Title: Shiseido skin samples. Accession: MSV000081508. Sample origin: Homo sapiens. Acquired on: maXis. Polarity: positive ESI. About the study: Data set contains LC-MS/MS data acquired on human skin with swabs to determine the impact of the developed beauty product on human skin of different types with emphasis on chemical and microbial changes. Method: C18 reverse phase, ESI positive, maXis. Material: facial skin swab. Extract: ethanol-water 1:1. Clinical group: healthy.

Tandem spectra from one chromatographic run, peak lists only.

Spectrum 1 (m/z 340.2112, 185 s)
89.061=100;90.062=8;133.086=95;134.087=7;146.092=5;155.099=7;175.103=6;177.112=64;179.129=6;199.124=14;221.138=12;239.147=13;283.176=14;327.203=9

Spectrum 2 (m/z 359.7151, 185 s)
89.060=91;133.086=100;166.089=21;177.113=52;188.104=26;189.045=18;210.120=21;232.129=25;233.069=32;254.144=18;277.100=19;337.173=45;351.201=60;351.708=26

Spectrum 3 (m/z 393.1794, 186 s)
167.035=7;207.056=10;209.045=6;214.069=6;233.068=30;262.128=11;277.095=31;278.110=10;359.186=19;359.689=25;370.176=100;370.675=52;371.170=14;372.173=7

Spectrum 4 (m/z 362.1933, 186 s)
89.036=6;105.075=6;131.051=5;133.080=11;134.092=14;144.078=6;177.118=6;181.052=7;245.074=7;281.168=6;315.227=6;316.094=5;360.186=37;362.191=100

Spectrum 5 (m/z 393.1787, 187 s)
181.102=33;207.051=32;211.060=33;230.108=43;281.891=33;306.379=31;347.183=32;359.181=46;359.685=49;370.176=100;370.676=33;381.151=38;384.913=33;391.257=33

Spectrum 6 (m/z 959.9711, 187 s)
367.124=10;435.223=11;471.057=14;501.143=11;508.960=11;538.085=10;695.261=13;804.810=11;824.746=15;834.595=10;842.070=11;879.111=15;957.982=13;959.961=100

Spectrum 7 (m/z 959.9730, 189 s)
137.062=13;152.070=15;242.113=14;385.128=13;391.193=18;501.155=12;648.751=21;720.024=12;819.674=19;836.036=13;881.788=13;950.002=19;957.181=13;959.962=100

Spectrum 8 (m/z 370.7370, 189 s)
89.061=78;107.071=8;133.086=100;134.091=10;155.101=6;166.091=12;175.099=11;177.113=53;188.108=7;221.138=30;232.128=6;283.177=14;327.203=10;362.225=16

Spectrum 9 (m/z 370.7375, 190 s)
87.046=11;89.059=56;133.086=100;134.087=7;155.099=7;177.114=40;178.114=9;199.120=7;221.141=13;265.168=9;283.178=7;327.198=8;362.224=12;362.727=10

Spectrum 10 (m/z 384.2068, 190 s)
89.060=16;133.088=6;166.087=3;175.110=3;177.110=4;221.133=4;232.133=4;254.139=6;355.855=4;373.218=9;376.980=3;381.696=8;382.198=11;384.203=100

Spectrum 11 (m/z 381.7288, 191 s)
89.062=28;133.085=100;166.090=19;174.077=21;177.110=43;188.111=19;189.047=28;210.115=45;221.140=21;254.874=21;283.189=18;289.100=20;329.682=25;359.182=21

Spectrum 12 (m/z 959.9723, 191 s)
141.095=20;317.107=32;378.902=26;532.852=21;570.529=21;670.922=20;676.992=21;714.386=37;739.896=20;749.373=29;752.812=20;762.742=20;957.987=76;959.972=100

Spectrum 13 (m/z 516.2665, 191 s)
88.049=11;176.122=10;217.110=11;305.154=19;352.850=10;361.180=9;376.205=12;406.003=9;498.493=26;507.500=22;512.478=11;513.255=35;514.263=16;516.263=100

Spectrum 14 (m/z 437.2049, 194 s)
129.054=39;274.894=40;292.076=38;350.894=42;368.892=49;388.899=46;391.801=38;403.217=76;403.712=90;410.178=36;414.202=100;414.706=81;415.200=76;435.194=92

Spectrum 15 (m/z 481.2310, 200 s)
133.088=11;174.075=9;207.055=16;225.063=9;233.070=35;251.082=25;277.098=24;392.188=15;447.237=38;447.741=37;450.241=15;458.225=100;458.732=49;459.232=13

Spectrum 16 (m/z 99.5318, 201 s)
89.313=21;97.030=100

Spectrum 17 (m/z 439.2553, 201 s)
87.041=16;89.060=49;133.085=100;152.115=20;157.050=20;211.094=14;311.146=23;332.221=17;347.164=15;350.160=17;355.221=14;377.190=16;437.237=41;437.291=21

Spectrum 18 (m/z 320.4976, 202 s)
137.064=27;145.050=36;152.057=28;189.042=100;196.085=43;205.917=30;207.052=44;218.101=48;233.072=89;240.117=36;251.082=49;277.096=63;284.139=43;306.154=33

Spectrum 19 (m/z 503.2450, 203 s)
207.056=15;233.070=38;251.083=20;262.136=7;321.128=7;347.139=7;419.222=7;458.226=26;469.247=33;469.748=22;472.254=18;480.241=100;480.740=41;481.243=16

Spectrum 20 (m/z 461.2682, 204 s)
89.061=24;133.086=100;177.132=26;197.105=25;223.214=24;225.065=23;255.154=24;273.067=23;278.880=27;305.069=28;323.851=22;404.110=27;415.878=29;440.260=25

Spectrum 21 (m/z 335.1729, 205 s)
133.084=8;175.080=10;177.111=8;207.050=11;215.055=14;218.097=17;227.102=14;233.069=9;240.114=11;263.122=8;277.096=22;284.146=12;333.064=100;335.171=90

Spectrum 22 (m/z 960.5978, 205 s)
131.077=10;133.086=25;177.110=14;309.181=11;465.014=9;501.675=13;665.190=9;697.923=15;790.665=12;812.409=9;814.247=13;943.569=21;957.983=10;960.586=100

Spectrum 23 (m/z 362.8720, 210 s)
133.086=53;152.062=26;166.088=25;174.073=29;189.045=47;196.086=70;218.101=36;233.067=100;250.116=28;262.125=42;271.132=26;277.100=48;284.137=45;321.120=33

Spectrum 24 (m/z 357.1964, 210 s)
89.060=100;133.085=51;174.072=93;177.114=90;196.099=24;207.054=30;219.087=25;227.104=25;233.072=35;263.889=26;284.144=30;288.919=30;314.212=24;323.111=26

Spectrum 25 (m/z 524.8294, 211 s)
89.063=40;133.085=87;150.965=16;166.091=16;177.112=100;177.138=17;181.046=16;265.167=19;283.173=16;295.698=19;301.866=16;350.236=18;353.223=18;387.845=17

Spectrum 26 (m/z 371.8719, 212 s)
89.061=78;102.068=17;131.057=16;131.074=11;133.088=100;177.111=37;204.772=11;221.137=22;233.069=13;259.087=12;283.167=14;327.207=14;336.657=13;337.176=16

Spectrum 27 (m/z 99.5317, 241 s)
79.017=42;80.078=7;88.021=100;97.006=25;97.043=40

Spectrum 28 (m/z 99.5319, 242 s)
88.024=70;97.030=100;99.533=91

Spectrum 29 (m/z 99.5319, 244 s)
92.042=9;93.380=23;97.026=37;99.532=100

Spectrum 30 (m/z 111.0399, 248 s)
91.467=4;93.041=18;97.027=6;98.508=4;99.533=100;108.536=21

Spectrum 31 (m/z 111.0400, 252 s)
79.022=33;88.023=77;96.009=43;97.028=100;100.036=75

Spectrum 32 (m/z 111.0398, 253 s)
74.975=18;74.985=12;87.004=33;88.023=100;93.045=25;97.028=79;99.012=52

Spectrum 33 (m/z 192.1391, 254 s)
105.071=12;119.050=21;122.100=17;123.043=11;149.942=10;173.116=16;173.975=12;181.039=8;189.026=21;192.142=100

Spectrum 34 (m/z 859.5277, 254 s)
113.062=7;199.130=8;276.074=7;325.105=7;425.095=6;541.039=6;546.125=7;562.658=8;640.348=9;688.892=7;805.534=8;819.464=8;855.579=11;859.531=100

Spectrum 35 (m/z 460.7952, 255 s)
103.073=87;133.087=100;133.151=26;134.943=27;147.104=41;148.056=30;165.101=31;177.109=41;266.091=32;312.177=26;438.234=30;441.810=27;452.674=28;460.792=33

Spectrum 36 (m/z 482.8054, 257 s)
87.041=14;89.060=100;103.076=54;117.092=17;124.083=14;133.088=60;177.113=36;199.135=15;253.164=17;265.162=23;363.804=15;409.214=14;415.252=17;482.799=18

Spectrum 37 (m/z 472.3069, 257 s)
95.084=31;103.076=63;107.070=33;132.077=48;133.087=100;177.112=34;189.112=37;191.126=34;253.166=31;256.147=34;275.087=44;295.165=46;343.217=40;470.281=60

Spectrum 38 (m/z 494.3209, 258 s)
89.059=69;103.078=83;124.078=39;129.092=27;133.087=100;147.103=81;149.104=28;193.072=35;269.134=41;315.165=37;405.157=43;455.792=31;482.574=32;492.806=39

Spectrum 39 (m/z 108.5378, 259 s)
87.003=78;90.525=79;97.517=35;98.514=100

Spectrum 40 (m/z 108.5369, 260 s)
90.947=23;96.011=34;97.516=13;98.513=100;98.788=3

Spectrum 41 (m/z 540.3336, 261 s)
89.057=41;103.075=83;117.093=39;133.086=100;147.101=79;163.034=32;178.065=30;222.147=31;283.171=53;292.975=38;367.226=38;507.500=53;508.017=40;525.356=34

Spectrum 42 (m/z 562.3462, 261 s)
103.075=100;117.091=33;123.094=10;133.086=21;147.100=30;161.119=15;177.111=13;180.099=10;195.112=13;205.140=21;239.136=13;323.848=11;401.814=11;547.344=12

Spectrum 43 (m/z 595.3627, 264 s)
115.087=62;133.089=51;144.079=47;154.130=55;175.088=100;177.111=50;235.093=52;250.065=48;352.180=57;370.314=55;426.772=48;485.773=50;542.809=57;561.635=73

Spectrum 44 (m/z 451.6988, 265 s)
98.980=12;133.088=15;135.119=15;186.993=13;232.999=42;293.023=20;311.028=12;367.013=16;427.038=14;431.182=26;431.681=29;440.191=100;440.692=49;441.189=20

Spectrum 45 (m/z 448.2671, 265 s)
103.075=74;133.087=20;147.102=17;151.084=22;170.998=15;177.110=22;221.077=13;319.706=15;409.087=15;431.182=13;433.191=19;440.192=38;440.689=17;448.263=100

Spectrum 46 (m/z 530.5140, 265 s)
142.086=19;189.114=26;229.995=22;235.165=22;246.918=24;262.872=29;284.174=25;341.937=21;393.972=26;395.475=29;434.167=24;498.491=19;507.495=100;528.017=31

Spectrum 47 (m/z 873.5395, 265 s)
188.019=4;238.056=4;401.093=4;423.327=5;428.996=4;564.685=3;570.708=5;594.252=3;607.562=3;657.194=3;754.857=4;830.437=4;869.810=6;873.538=100

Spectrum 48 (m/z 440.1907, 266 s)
103.078=15;133.085=10;161.018=10;175.147=15;177.009=10;204.998=19;214.986=16;233.001=17;279.862=12;293.012=15;367.018=14;431.688=13;432.191=22;440.189=100

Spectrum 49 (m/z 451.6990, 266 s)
131.091=33;157.088=42;157.121=30;216.999=29;240.143=36;311.038=52;409.333=29;409.387=32;431.204=30;431.699=30;440.193=100;440.700=69;441.189=40;449.262=43

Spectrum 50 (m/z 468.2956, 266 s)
87.044=19;103.076=100;117.089=61;133.085=12;147.102=33;161.118=17;165.103=12;175.099=11;177.113=26;180.107=17;189.114=17;191.128=28;195.116=12;239.155=15

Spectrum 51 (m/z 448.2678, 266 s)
89.060=26;129.072=24;133.087=21;151.083=18;217.116=19;275.162=21;277.180=21;356.892=23;402.130=19;419.318=18;440.165=19;440.208=19;446.290=19;448.264=100

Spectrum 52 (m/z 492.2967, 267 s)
89.059=8;103.077=28;117.094=11;133.086=13;147.100=15;177.108=7;191.128=7;243.123=8;431.256=8;489.276=9;489.811=9;490.320=11;490.598=16;492.292=100

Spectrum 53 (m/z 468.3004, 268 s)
87.080=57;101.062=52;103.075=56;147.103=100;189.044=63;227.042=52;250.181=47;253.154=71;305.151=47;316.833=50;331.159=48;342.175=48;405.087=54;411.859=50

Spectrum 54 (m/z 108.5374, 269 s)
87.002=28;97.168=5;97.514=48;98.017=18;98.513=100;99.532=36

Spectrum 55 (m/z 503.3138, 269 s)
88.050=18;103.075=100;117.089=26;133.089=62;147.102=64;160.104=22;161.115=32;176.122=17;177.116=17;202.121=26;238.099=18;239.148=19;500.331=17;501.356=18

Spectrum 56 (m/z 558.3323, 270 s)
103.075=26;117.090=7;118.091=4;133.083=10;147.102=13;161.120=5;177.111=7;239.138=3;241.061=3;331.171=3;555.325=9;555.841=14;556.356=6;558.332=100

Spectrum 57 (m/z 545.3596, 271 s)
89.061=25;103.076=98;117.090=100;133.085=39;147.102=56;161.119=53;177.110=30;191.125=29;205.145=26;239.141=25;275.857=24;283.179=27;393.816=25;543.317=37

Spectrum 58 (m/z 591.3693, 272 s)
103.076=100;117.092=66;133.086=47;147.104=48;158.090=17;161.117=62;165.110=18;177.115=40;191.132=16;297.195=21;341.224=21;360.205=16;412.844=20;497.932=17

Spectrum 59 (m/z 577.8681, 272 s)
103.075=100;117.092=38;129.094=27;133.091=27;147.100=39;148.105=19;152.054=16;177.111=43;191.127=19;237.142=16;540.783=16;559.964=16;575.404=18;575.891=17

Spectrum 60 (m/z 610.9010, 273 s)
103.077=55;117.091=100;133.086=36;147.102=71;161.119=29;165.094=12;169.113=14;219.136=13;306.060=13;341.218=22;486.780=19;541.635=13;552.343=19;609.367=37

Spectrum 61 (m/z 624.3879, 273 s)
103.079=25;117.094=14;131.071=16;133.085=60;161.115=16;173.118=21;177.113=41;297.171=16;415.259=14;461.267=15;621.889=63;622.037=100;622.399=42;622.883=20

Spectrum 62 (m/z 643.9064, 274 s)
103.075=42;117.091=20;133.086=31;147.102=49;177.114=23;179.131=21;243.155=16;267.183=27;473.748=17;595.988=17;604.609=15;641.456=15;641.929=27;643.901=100

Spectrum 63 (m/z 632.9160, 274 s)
89.058=19;103.075=100;117.092=34;133.082=17;134.094=16;147.102=75;166.166=17;177.116=24;188.102=20;191.122=19;209.082=17;222.146=20;239.150=21;297.190=20

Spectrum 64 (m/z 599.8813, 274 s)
103.074=43;117.090=42;131.111=56;133.086=100;147.102=32;179.136=32;191.135=27;235.158=28;303.185=30;355.244=31;390.232=27;441.732=33;501.836=27;557.707=27

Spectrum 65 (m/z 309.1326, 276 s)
195.018=15;202.104=15;207.877=8;233.033=21;241.100=16;254.015=10;261.134=11;291.116=7;293.279=9;305.120=16;309.132=100

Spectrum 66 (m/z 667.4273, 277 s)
147.105=7;414.290=7;416.281=6;422.338=7;465.034=8;487.302=8;507.787=6;507.841=10;534.583=7;553.718=6;567.308=6;592.889=8;665.886=9;667.420=100

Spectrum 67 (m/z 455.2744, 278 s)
103.075=23;117.093=13;147.099=7;158.086=7;161.119=18;165.094=7;329.195=8;369.288=7;447.256=8;452.261=12;452.770=14;452.798=19;453.295=12;455.273=100

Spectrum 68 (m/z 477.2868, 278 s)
89.060=5;90.063=5;103.074=18;104.080=4;117.090=16;133.085=6;147.100=5;161.121=6;177.124=6;191.126=6;474.275=10;474.808=11;475.296=8;477.287=100

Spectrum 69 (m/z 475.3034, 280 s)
103.077=100;117.093=65;131.105=31;133.087=54;147.100=47;161.116=42;172.112=34;175.134=26;177.115=47;184.116=22;191.140=30;205.143=23;329.141=21;475.310=45

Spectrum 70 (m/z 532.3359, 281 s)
87.043=18;103.077=68;117.092=100;133.085=69;147.102=67;148.104=12;161.115=36;177.114=47;221.142=14;246.143=13;279.181=16;311.210=17;507.503=23;530.791=17

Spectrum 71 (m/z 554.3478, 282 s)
89.061=28;101.061=20;103.075=97;103.092=20;117.092=42;131.107=31;133.086=100;147.103=72;161.116=30;173.115=15;177.111=37;191.125=17;221.138=17;329.195=18

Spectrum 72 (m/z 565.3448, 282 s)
101.061=6;103.075=11;117.092=12;133.088=7;147.099=7;161.117=7;175.099=8;177.112=16;191.125=6;562.334=11;562.858=12;563.336=9;563.380=6;565.337=100

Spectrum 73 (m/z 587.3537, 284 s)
89.064=11;101.060=6;103.078=19;117.093=9;133.088=13;147.109=7;161.116=6;177.110=10;320.871=6;361.870=6;584.340=6;584.875=8;585.374=11;587.352=100

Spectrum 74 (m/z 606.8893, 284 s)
103.075=100;117.089=37;147.105=70;175.115=29;177.121=42;191.128=62;229.160=39;438.269=28;444.328=29;459.829=27;520.286=29;576.184=33;605.370=30;606.884=99

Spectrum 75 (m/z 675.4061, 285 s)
103.077=48;117.092=17;147.103=34;161.116=10;191.124=11;253.159=10;260.894=9;341.218=13;521.295=8;612.060=11;672.380=11;672.920=23;673.428=25;675.404=100

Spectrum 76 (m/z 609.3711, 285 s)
103.078=100;121.087=46;133.090=86;147.103=84;162.116=50;191.130=52;253.154=46;267.158=71;335.190=50;341.865=64;352.100=55;545.154=51;606.350=80;606.885=54

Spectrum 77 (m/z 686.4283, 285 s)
103.076=87;117.092=100;147.106=58;239.142=32;298.972=29;351.003=33;368.872=38;455.274=31;558.058=30;601.425=30;628.959=29;647.819=32;653.888=40;654.382=34

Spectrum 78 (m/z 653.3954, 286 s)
117.090=17;205.141=21;359.866=21;406.708=20;457.300=17;458.836=30;488.803=19;541.252=18;610.361=19;623.338=17;650.922=30;651.267=18;651.337=18;653.390=100

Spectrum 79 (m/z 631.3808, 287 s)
117.109=24;147.082=18;203.120=22;297.179=23;376.133=19;470.802=18;498.451=21;503.753=34;541.258=27;585.785=19;628.341=21;628.877=22;628.899=27;631.373=100

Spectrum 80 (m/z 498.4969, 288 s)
87.081=35;103.073=100;118.082=37;125.093=32;133.096=34;135.099=66;177.105=42;283.175=33;342.162=34;399.856=38;407.838=34;418.869=38;446.856=33;470.954=34

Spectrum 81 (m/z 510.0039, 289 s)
103.076=18;150.064=11;197.051=11;272.829=13;355.310=11;442.483=12;498.494=14;498.991=24;499.146=19;505.934=11;506.460=11;506.822=13;507.497=100;507.999=12

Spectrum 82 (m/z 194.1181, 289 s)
135.030=30;152.959=42;154.969=36;156.963=47;158.022=42;158.976=80;161.042=7;174.094=52;174.970=39;175.028=31;176.981=27;194.115=100

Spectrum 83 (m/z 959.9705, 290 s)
243.087=15;283.090=18;417.153=19;474.896=14;480.974=19;704.319=15;728.715=20;747.222=17;823.247=19;839.570=20;849.415=17;938.086=23;957.991=25;959.968=100

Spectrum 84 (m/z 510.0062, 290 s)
89.065=13;210.112=13;247.938=13;441.868=13;453.952=16;480.485=13;481.283=12;484.796=15;498.490=37;500.489=20;506.805=100;507.312=55;507.498=84;507.809=53

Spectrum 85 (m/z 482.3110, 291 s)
89.059=28;103.077=64;117.090=100;129.092=20;131.107=16;133.086=39;147.101=84;161.112=23;177.112=39;191.125=15;369.244=18;377.209=20;389.217=15;482.310=33

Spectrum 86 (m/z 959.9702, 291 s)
137.058=9;207.066=6;329.144=7;467.770=7;636.327=6;650.200=6;687.118=9;777.299=7;780.692=6;807.354=6;873.924=7;903.268=8;957.990=21;959.967=100

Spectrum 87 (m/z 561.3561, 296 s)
103.073=62;133.085=100;147.097=44;177.113=88;221.114=35;224.794=46;235.151=51;250.950=40;377.221=35;391.315=38;435.833=36;465.160=36;528.332=35;559.296=37

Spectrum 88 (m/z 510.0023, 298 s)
124.070=26;161.132=29;227.006=25;239.051=23;285.890=25;304.183=22;305.057=24;308.208=24;393.047=28;498.493=42;506.953=24;507.316=23;507.505=100;507.992=78

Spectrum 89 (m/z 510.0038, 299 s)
150.969=31;177.114=17;178.118=14;248.905=18;353.867=17;404.490=16;448.968=16;451.491=19;461.536=18;480.503=25;498.494=100;498.986=15;507.501=86;508.159=20

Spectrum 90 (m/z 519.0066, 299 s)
150.962=11;229.920=13;253.152=17;278.000=12;333.191=11;379.867=13;434.976=13;477.438=15;498.492=26;507.500=100;508.001=18;508.485=12;511.505=14;516.524=13

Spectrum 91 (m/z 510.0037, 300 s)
89.059=18;170.976=18;195.139=24;203.917=18;207.066=18;229.970=21;321.171=19;321.860=17;327.914=18;498.500=59;498.607=22;498.989=45;507.500=100;507.556=24
